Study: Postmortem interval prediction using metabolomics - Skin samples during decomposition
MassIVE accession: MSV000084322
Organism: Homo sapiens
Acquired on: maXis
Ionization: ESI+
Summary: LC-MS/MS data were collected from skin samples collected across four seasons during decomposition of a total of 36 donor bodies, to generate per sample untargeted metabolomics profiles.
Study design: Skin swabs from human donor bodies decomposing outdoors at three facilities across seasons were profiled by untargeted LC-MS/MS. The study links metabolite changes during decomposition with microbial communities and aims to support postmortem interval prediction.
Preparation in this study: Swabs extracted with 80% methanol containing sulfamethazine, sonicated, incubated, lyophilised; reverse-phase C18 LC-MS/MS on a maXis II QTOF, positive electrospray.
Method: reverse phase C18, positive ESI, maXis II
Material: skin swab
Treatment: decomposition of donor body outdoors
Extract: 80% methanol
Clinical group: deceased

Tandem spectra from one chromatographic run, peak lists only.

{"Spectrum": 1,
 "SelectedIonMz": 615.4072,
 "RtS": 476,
 "peak_mz": [107.0888, 172.1094, 231.1148, 233.0889, 291.2067, 304.2407, 321.2782, 523.4532, 613.4313, 615.4059],
 "height": [15, 18, 16, 21, 16, 18, 19, 19, 68, 999]}

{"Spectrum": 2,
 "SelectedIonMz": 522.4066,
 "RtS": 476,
 "peak_mz": [98.0578, 112.0778, 133.1050, 173.1092, 197.1823, 208.1689, 209.1729, 236.1798, 295.2351, 522.4125],
 "height": [53, 50, 29, 29, 29, 999, 188, 48, 28, 72]}

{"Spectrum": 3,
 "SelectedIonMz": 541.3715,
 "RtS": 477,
 "peak_mz": [197.1180, 239.1259, 243.1644, 256.2828, 259.1329, 293.1544, 496.2734, 521.3740, 522.4137, 539.4660],
 "height": [659, 761, 624, 749, 715, 761, 704, 999, 636, 772]}

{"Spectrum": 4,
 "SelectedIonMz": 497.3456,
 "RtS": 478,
 "peak_mz": [141.1287, 183.1184, 217.1380, 228.1356, 480.4057, 494.3112, 494.8109, 495.3327, 495.3806, 497.3428],
 "height": [39, 41, 38, 37, 56, 36, 40, 69, 67, 999]}

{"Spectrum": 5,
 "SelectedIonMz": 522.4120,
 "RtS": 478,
 "peak_mz": [165.0898, 194.1492, 208.1685, 236.1938, 243.1393, 245.2308, 283.2311, 367.2582, 507.3602, 519.3550],
 "height": [195, 204, 999, 254, 257, 216, 207, 213, 210, 260]}

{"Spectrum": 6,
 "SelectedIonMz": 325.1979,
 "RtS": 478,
 "peak_mz": [98.9793, 99.0815, 109.0688, 127.1169, 156.1211, 158.1036, 292.2047, 323.2419, 323.3198, 325.1962],
 "height": [41, 128, 76, 68, 81, 62, 59, 49, 47, 999]}

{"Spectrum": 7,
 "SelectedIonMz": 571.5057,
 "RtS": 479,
 "peak_mz": [165.0539, 183.0686, 257.0844, 313.1641, 369.2380, 370.2288, 443.3252, 499.3985, 569.5273, 571.4982],
 "height": [245, 189, 999, 304, 170, 76, 136, 260, 150, 230]}

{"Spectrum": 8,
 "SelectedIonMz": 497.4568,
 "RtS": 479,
 "peak_mz": [139.1008, 165.0513, 201.1950, 243.2133, 257.0790, 309.3007, 479.4433, 480.4920, 495.4755, 497.4528],
 "height": [151, 177, 237, 159, 599, 202, 383, 222, 200, 999]}

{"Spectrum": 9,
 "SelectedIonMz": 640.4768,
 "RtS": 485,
 "peak_mz": [227.1317, 261.1055, 289.1758, 311.2941, 312.2920, 313.2754, 358.2788, 384.6937, 637.3807, 640.4683],
 "height": [84, 75, 81, 386, 106, 114, 71, 70, 81, 999]}

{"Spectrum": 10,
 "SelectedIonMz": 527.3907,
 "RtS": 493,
 "peak_mz": [125.1002, 189.1149, 227.1298, 245.1340, 341.2945, 507.3817, 509.3951, 511.4028, 525.3528, 527.3923],
 "height": [74, 90, 226, 227, 252, 62, 62, 146, 72, 999]}

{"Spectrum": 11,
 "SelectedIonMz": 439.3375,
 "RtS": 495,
 "peak_mz": [98.9866, 231.2067, 239.1446, 284.2237, 294.1027, 296.2196, 379.3070, 380.2923, 401.2881, 439.3373],
 "height": [999, 175, 269, 225, 116, 145, 279, 126, 400, 888]}

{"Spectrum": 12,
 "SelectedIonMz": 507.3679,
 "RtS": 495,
 "peak_mz": [177.1193, 177.1582, 251.1336, 278.2207, 311.2979, 312.3062, 350.1823, 379.2292, 505.3938, 507.3652],
 "height": [33, 35, 33, 32, 106, 62, 36, 41, 44, 999]}

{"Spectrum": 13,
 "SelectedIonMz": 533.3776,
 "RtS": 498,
 "peak_mz": [112.0479, 163.1317, 195.1001, 227.2049, 240.2298, 264.2656, 339.2738, 531.3484, 531.6844, 533.3812],
 "height": [39, 42, 107, 54, 34, 33, 34, 39, 35, 999]}

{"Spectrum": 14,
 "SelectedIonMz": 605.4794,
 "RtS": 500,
 "peak_mz": [171.1366, 227.1976, 311.2591, 325.2357, 339.2950, 353.2750, 587.4539, 589.4379, 589.4755, 603.4141],
 "height": [615, 999, 490, 513, 599, 490, 810, 542, 612, 480]}

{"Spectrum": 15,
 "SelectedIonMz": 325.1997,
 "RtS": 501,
 "peak_mz": [173.1233, 249.2477, 284.1157, 284.2483, 323.1011, 323.1881, 323.2512, 325.1957],
 "height": [121, 134, 112, 159, 184, 171, 137, 999]}

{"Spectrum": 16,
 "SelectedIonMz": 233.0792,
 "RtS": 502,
 "peak_mz": [136.0899, 233.0761],
 "height": [115, 999]}

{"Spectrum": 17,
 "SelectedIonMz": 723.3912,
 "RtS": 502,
 "peak_mz": [171.1333, 227.1929, 227.2047, 241.1949, 537.1793, 667.3362, 720.4923, 721.4424, 721.4812, 723.3896],
 "height": [86, 127, 101, 85, 104, 157, 116, 140, 171, 999]}

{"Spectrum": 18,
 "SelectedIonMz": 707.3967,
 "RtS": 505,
 "peak_mz": [211.1416, 227.1972, 365.1317, 577.2471, 577.3727, 651.3324, 653.3447, 704.5032, 705.4930, 707.3899],
 "height": [73, 105, 135, 88, 143, 94, 95, 103, 139, 999]}

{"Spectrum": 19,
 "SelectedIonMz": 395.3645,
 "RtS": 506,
 "peak_mz": [139.1409, 145.1005, 172.1233, 201.1530, 241.1942, 289.2780, 393.2384, 393.2938, 393.4056, 395.3620],
 "height": [100, 132, 98, 117, 210, 87, 88, 216, 110, 999]}

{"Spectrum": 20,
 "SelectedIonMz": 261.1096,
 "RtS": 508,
 "peak_mz": [244.1553, 261.1110],
 "height": [84, 999]}

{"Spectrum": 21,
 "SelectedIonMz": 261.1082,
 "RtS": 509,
 "peak_mz": [260.1748, 261.1084],
 "height": [27, 999]}

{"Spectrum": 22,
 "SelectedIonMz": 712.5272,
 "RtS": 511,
 "peak_mz": [227.1249, 262.2526, 490.3281, 490.3800, 516.4744, 709.4188, 710.3922, 710.4241, 710.5286, 712.5297],
 "height": [55, 187, 47, 47, 62, 94, 63, 94, 56, 999]}

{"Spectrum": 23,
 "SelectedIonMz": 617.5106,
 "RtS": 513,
 "peak_mz": [226.2098, 227.2029, 254.2452, 600.4995, 602.4459, 602.4910, 603.4858, 614.4321, 615.4268, 615.5034],
 "height": [999, 330, 303, 268, 372, 927, 287, 463, 989, 838]}

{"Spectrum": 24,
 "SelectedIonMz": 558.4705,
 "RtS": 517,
 "peak_mz": [93.0716, 115.0736, 173.1529, 175.1225, 198.1809, 226.2148, 255.2003, 282.2784, 376.2907, 558.4623],
 "height": [239, 239, 247, 333, 290, 999, 223, 384, 306, 808]}

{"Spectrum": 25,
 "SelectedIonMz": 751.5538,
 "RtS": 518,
 "peak_mz": [171.1373, 172.1460, 199.1669, 227.1311, 227.2002, 255.2305, 256.2289, 359.2701, 748.5768, 749.5233],
 "height": [710, 102, 999, 88, 616, 583, 134, 96, 107, 101]}

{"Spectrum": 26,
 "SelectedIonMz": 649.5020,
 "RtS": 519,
 "peak_mz": [279.2233, 337.1038, 339.2893, 353.2649, 355.2892, 631.4902, 632.4929, 633.5009, 647.4388, 647.4944],
 "height": [303, 478, 274, 999, 220, 580, 261, 360, 473, 248]}

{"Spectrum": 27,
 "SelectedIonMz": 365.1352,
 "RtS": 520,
 "peak_mz": [97.0999, 163.0694, 208.9836, 223.0379, 275.1933, 349.1846, 363.0787, 365.1315],
 "height": [34, 28, 17, 25, 24, 32, 33, 999]}

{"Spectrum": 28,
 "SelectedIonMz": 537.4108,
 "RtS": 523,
 "peak_mz": [95.0856, 121.0681, 207.1317, 255.1576, 309.2326, 366.2516, 517.3521, 535.3929, 535.4308, 537.4103],
 "height": [84, 78, 100, 147, 121, 88, 92, 153, 91, 999]}

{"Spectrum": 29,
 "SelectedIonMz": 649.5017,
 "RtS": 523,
 "peak_mz": [279.2313, 337.1060, 338.1037, 353.2638, 354.2787, 631.4910, 632.4635, 633.5120, 646.4381, 647.4828],
 "height": [282, 999, 241, 741, 337, 553, 324, 284, 269, 339]}

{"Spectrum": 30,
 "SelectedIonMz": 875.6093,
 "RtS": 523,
 "peak_mz": [545.3514, 603.3802, 871.5274, 871.6073, 872.5548, 872.6109, 873.4821, 873.5561, 873.6280, 875.6093],
 "height": [116, 220, 112, 335, 213, 483, 332, 499, 367, 999]}
